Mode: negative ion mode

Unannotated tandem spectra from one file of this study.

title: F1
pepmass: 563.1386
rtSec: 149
mz_values: [135.0271, 303.0475, 379.9824, 380.9898, 381.9932, 563.1395]
intensity_values: [59, 3, 6, 16, 3, 100]

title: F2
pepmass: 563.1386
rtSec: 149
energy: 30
mz_values: [72.6769, 96.8562, 96.8628]
intensity_values: [89, 62, 100]

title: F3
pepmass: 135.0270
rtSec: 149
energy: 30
mz_values: [72.9907, 75.0061, 96.8587, 135.0267]
intensity_values: [14, 100, 27, 26]

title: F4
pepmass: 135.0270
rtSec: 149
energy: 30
mz_values: [72.2257, 75.0061, 96.8565, 96.8636]
intensity_values: [36, 100, 32, 35]

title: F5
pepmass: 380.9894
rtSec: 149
mz_values: [135.0271, 281.0658, 282.0681]
intensity_values: [7, 100, 14]

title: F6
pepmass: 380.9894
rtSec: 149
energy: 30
mz_values: [96.8614, 115.9175, 116.9256]
intensity_values: [22, 24, 100]

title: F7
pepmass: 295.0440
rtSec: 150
mz_values: [295.0444]
intensity_values: [100]

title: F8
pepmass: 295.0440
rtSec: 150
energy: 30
mz_values: [133.0268, 177.0162]
intensity_values: [100, 39]

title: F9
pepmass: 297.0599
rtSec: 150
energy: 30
mz_values: [75.0062, 135.0271, 179.0318]
intensity_values: [6, 100, 7]

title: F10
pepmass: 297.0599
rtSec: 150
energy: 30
mz_values: [75.0067, 96.8601, 135.0269, 179.0325]
intensity_values: [8, 11, 100, 7]

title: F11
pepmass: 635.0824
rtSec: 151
mz_values: [635.0840]
intensity_values: [100]

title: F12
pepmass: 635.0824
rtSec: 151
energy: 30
mz_values: [72.9066, 96.8622]
intensity_values: [72, 100]

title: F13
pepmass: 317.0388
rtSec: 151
mz_values: [317.0389]
intensity_values: [100]

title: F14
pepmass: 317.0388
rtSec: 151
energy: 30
mz_values: [96.8602, 125.0213, 169.0112]
intensity_values: [48, 28, 100]

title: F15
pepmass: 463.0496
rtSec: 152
mz_values: [267.0492, 268.0525, 369.0811, 370.0840, 463.0496]
intensity_values: [66, 7, 100, 13, 20]

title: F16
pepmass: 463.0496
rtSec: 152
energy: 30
mz_values: [72.6235, 96.8582]
intensity_values: [77, 100]

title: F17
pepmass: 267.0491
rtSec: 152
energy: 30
mz_values: [105.0165, 161.0208]
intensity_values: [100, 31]

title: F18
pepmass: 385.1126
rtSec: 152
mz_values: [355.1020, 356.1053, 385.1126]
intensity_values: [53, 9, 100]

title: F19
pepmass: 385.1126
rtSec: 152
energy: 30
mz_values: [72.5998, 96.8581, 161.0211, 385.1120]
intensity_values: [37, 47, 100, 93]

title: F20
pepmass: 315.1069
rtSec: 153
mz_values: [315.1071]
intensity_values: [100]

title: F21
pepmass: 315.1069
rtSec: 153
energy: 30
mz_values: [72.8631, 96.8612]
intensity_values: [60, 100]

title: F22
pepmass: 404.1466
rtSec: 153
mz_values: [404.1473]
intensity_values: [100]

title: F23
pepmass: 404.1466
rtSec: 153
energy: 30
mz_values: [96.8629, 128.0318, 143.0430, 254.0757, 272.0875, 306.0744]
intensity_values: [23, 25, 32, 14, 17, 100]

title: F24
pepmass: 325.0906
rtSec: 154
mz_values: [325.0904]
intensity_values: [100]

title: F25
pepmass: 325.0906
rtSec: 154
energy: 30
mz_values: [96.8578, 96.8645, 163.0368, 265.0685]
intensity_values: [87, 45, 100, 55]

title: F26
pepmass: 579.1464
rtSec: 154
mz_values: [579.1469]
intensity_values: [100]

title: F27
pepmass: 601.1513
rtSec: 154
mz_values: [601.1525]
intensity_values: [100]

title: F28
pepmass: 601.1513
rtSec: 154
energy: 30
mz_values: [73.0781, 193.0471]
intensity_values: [75, 100]

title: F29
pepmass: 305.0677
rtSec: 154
mz_values: [289.0709, 290.0729]
intensity_values: [100, 16]

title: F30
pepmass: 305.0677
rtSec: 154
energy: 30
mz_values: [59.0115, 96.9572, 225.1104, 305.0683]
intensity_values: [20, 71, 34, 100]

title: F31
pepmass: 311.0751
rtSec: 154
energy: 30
mz_values: [96.8612, 117.0315, 134.0343, 137.0213, 149.0423, 149.0585, 193.0479]
intensity_values: [14, 6, 70, 8, 5, 8, 100]

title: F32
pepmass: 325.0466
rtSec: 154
mz_values: [325.0466]
intensity_values: [100]

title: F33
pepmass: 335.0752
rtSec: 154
mz_values: [335.0752]
intensity_values: [100]

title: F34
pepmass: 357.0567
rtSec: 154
mz_values: [357.0566]
intensity_values: [100]

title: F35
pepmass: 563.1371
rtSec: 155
mz_values: [287.0560, 288.0573, 351.0703, 352.0682, 353.0689, 355.0648, 356.0683, 358.0598, 563.1371]
intensity_values: [100, 16, 46, 15, 23, 96, 15, 21, 79]

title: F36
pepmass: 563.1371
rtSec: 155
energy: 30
mz_values: [72.2305, 96.8560, 96.8630]
intensity_values: [100, 65, 89]

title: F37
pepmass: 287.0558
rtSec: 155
mz_values: [287.0560]
intensity_values: [100]

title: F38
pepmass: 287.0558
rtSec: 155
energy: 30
mz_values: [96.8579, 125.0209, 137.0210, 151.0366, 201.0530, 259.0581, 287.0528]
intensity_values: [70, 70, 98, 54, 45, 60, 100]

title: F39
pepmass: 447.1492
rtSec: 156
mz_values: [447.1496]
intensity_values: [100]

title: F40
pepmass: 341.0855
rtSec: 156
mz_values: [337.0911, 338.0942, 341.0855]
intensity_values: [100, 13, 33]
